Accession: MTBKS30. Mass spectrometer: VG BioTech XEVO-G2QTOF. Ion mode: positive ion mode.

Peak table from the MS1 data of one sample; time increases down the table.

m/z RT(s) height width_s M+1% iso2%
265.017 44 6.4e2 1 - -
414.875 44 5.1e2 2 - -
584.910 44 5.0e2 1 - -
315.960 44 3.7e2 1 - -
698.372 44 3.4e2 0 - -
584.885 44 6.0e2 1 - -
585.899 44 5.6e2 1 - -
470.916 44 5.0e2 1 - -
140.963 44 4.2e2 1 - -
614.896 44 3.7e2 1 - -
123.040 44 3.6e2 3 - -
855.846 44 3.1e2 1 - -
728.866 44 3.2e2 1 - -
254.940 44 3.1e2 1 - -
113.009 44 6.1e2 2 - -
469.916 44 4.8e2 3 - -
583.395 44 3.5e2 2 - -
230.969 44 3.4e2 1 - -
754.866 44 7.6e2 2 - -
644.877 44 6.6e2 1 52 -
499.914 44 6.4e2 1 - -
538.880 44 4.0e2 1 - -
130.962 44 3.4e2 1 - -
83.037 44 3.2e2 3 - -
271.948 44 8.8e2 3 - -
66.019 44 8.6e2 4 - -
69.982 44 3.6e2 2 - -
869.861 44 3.3e2 2 - -
613.889 45 8.2e2 2 - -
468.915 45 6.3e2 3 - -
868.844 45 6.2e2 2 - -
585.886 45 5.4e2 2 - -
870.837 45 4.9e2 1 74 -
811.856 45 4.8e2 1 - -
585.906 45 4.6e2 1 - -
231.923 45 4.3e2 3 - -
536.893 45 4.2e2 2 - -
266.016 45 4.1e2 2 - -
425.958 45 3.6e2 3 - -
752.859 45 3.3e2 1 - -
356.932 45 7.9e2 3 - -
499.905 45 7.2e2 1 - -
453.899 45 6.1e2 2 - -
454.902 45 5.0e2 1 - -
423.954 45 4.9e2 2 - -
753.867 45 4.8e2 1 - -
470.910 45 4.5e2 1 - -
925.839 45 3.5e2 1 - -
697.860 45 3.3e2 1 - -
898.838 45 3.1e2 1 - -
240.952 45 7.4e2 3 - -
158.011 45 7.2e2 3 - -
869.846 45 6.5e2 2 62 56
74.531 45 5.6e2 2 - -
315.954 45 5.5e2 2 - -
74.032 45 5.2e2 2 - -
127.022 45 3.2e2 2 - -
539.888 45 3.1e2 2 - -
413.870 45 8.2e2 4 - -
106.004 45 6.7e2 3 - -
414.920 45 6.4e2 2 - -
528.900 45 6.3e2 2 - -
415.868 45 5.0e2 3 - -
697.872 45 4.6e2 1 52 -
160.993 45 4.5e2 4 - -
357.932 45 3.2e2 3 - -
288.957 45 8.3e2 2 - -
297.944 45 7.5e2 3 - -
157.015 45 7.5e2 3 - -
272.946 45 6.4e2 3 - -
84.011 45 4.0e2 1 - -
842.847 45 3.6e2 1 - -
755.854 45 3.6e2 3 - -
812.838 45 3.2e2 2 - -
230.962 45 3.2e2 1 - -
272.942 45 7.8e2 2 - -
287.963 45 6.9e2 3 - -
538.887 45 5.5e2 2 42 -
586.891 45 5.2e2 3 - -
242.949 45 3.8e2 1 - -
70.980 45 3.4e2 3 - -
424.953 45 3.4e2 1 - -
696.861 45 3.4e2 1 - -
265.931 45 3.1e2 1 - -
242.999 45 8.1e2 2 - -
726.867 45 6.4e2 3 - -
499.899 45 4.8e2 1 - -
263.931 45 4.4e2 2 - -
654.879 45 4.2e2 1 - -
812.855 45 3.9e2 1 - -
313.925 45 3.4e2 1 - -
471.920 45 3.3e2 1 - -
540.883 45 6.5e2 2 - -
100.024 45 6.0e2 4 - -
453.909 45 5.4e2 1 - -
425.952 45 4.6e2 1 - -
841.852 45 3.6e2 3 - -
583.892 45 8.5e2 1 - -
146.163 45 5.1e2 1 - -
316.949 45 4.6e2 2 - -
140.960 45 4.5e2 2 - -
267.016 45 4.0e2 3 - -
242.955 45 4.0e2 1 - -
628.875 45 3.2e2 1 - -
94.546 45 3.2e2 4 - -
413.875 46 7.0e2 2 - -
613.882 46 6.6e2 1 - -
227.981 46 7.8e2 1 - -
697.887 46 4.7e2 1 - -
83.038 46 4.1e2 2 - -
231.927 46 4.1e2 1 - -
149.952 46 3.7e2 1 - -
542.881 46 3.6e2 1 - -
840.842 46 3.4e2 2 - -
284.926 46 6.0e2 2 - -
428.898 46 5.1e2 1 - -
204.963 46 4.3e2 1 - -
240.917 46 4.1e2 2 - -
615.886 46 3.6e2 1 - -
69.984 46 3.4e2 1 - -
654.862 46 8.6e2 1 - -
612.898 46 8.4e2 1 - -
130.965 46 7.9e2 1 - -
399.903 46 4.5e2 2 - -
514.887 46 3.2e2 2 - -
470.916 46 7.2e2 2 - -
644.880 46 5.9e2 1 - -
113.011 46 4.2e2 2 - -
241.961 46 3.9e2 1 - -
386.936 46 3.6e2 1 - -
414.880 46 3.6e2 1 - -
400.904 46 5.8e2 3 - -
141.958 46 4.0e2 2 - -
884.815 46 3.6e2 1 59 -
186.956 46 3.6e2 1 - -
386.920 46 8.7e2 1 - -
199.941 46 6.0e2 2 - -
400.898 46 5.3e2 1 34 -
415.871 46 4.4e2 1 - -
314.919 46 4.2e2 2 - -
315.955 46 3.8e2 1 - -
628.863 46 3.2e2 1 - -
416.873 46 3.1e2 1 - -
582.900 46 4.1e2 1 - -
356.939 46 3.9e2 1 - -
337.969 46 3.7e2 4 - -
298.948 46 3.3e2 1 - -
466.882 46 3.1e2 1 - -
526.909 46 7.3e2 1 - -
656.862 46 6.2e2 1 - -
288.955 46 5.6e2 2 - -
427.899 46 4.1e2 2 - -
316.948 46 3.2e2 1 - -
512.884 46 3.2e2 1 - -
218.948 47 3.4e2 2 - -
654.872 47 4.9e2 0 - -
355.928 47 3.3e2 1 - -
452.898 47 3.1e2 1 - -
496.904 47 4.2e2 1 - -
129.139 47 3.9e2 1 - -
522.821 47 5.1e2 1 - -
434.846 47 8.3e2 1 - -
436.845 47 5.6e2 1 - -
366.866 47 3.5e2 1 - -
602.768 47 6.2e2 1 - -
450.822 47 4.4e2 1 - -
634.798 47 3.4e2 1 - -
472.816 47 3.3e2 1 - -
112.087 48 5.2e2 1 - -
688.736 48 3.1e2 1 - -
492.786 48 5.4e2 1 - -
686.735 48 4.4e2 1 - -
910.590 48 4.2e2 1 - -
574.747 48 8.6e2 1 - -
740.675 48 5.7e2 1 - -
742.668 48 4.9e2 1 - -
1078.517 48 4.8e2 1 - -
444.800 48 3.3e2 0 - -
824.636 48 7.6e2 1 - -
908.592 48 6.3e2 1 - -
207.895 48 3.5e2 1 - -
740.662 48 5.7e2 1 - -
1330.388 48 3.5e2 1 - -
442.804 48 8.1e2 1 - -
912.593 48 3.1e2 1 - -
358.829 49 4.9e2 2 - -
293.846 49 4.7e2 1 - -
1062.502 49 3.7e2 1 72 -
992.559 49 3.6e2 1 - -
1091.498 49 3.3e2 2 - -
826.639 49 3.2e2 1 - -
936.578 49 3.2e2 1 - -
1216.445 49 5.5e2 1 - -
444.786 49 4.9e2 1 - -
913.563 49 4.0e2 2 - -
881.570 49 3.9e2 1 - -
923.551 49 3.4e2 1 - -
978.549 49 3.3e2 1 81 -
1076.526 49 3.2e2 1 - -
1081.489 49 3.1e2 1 - -
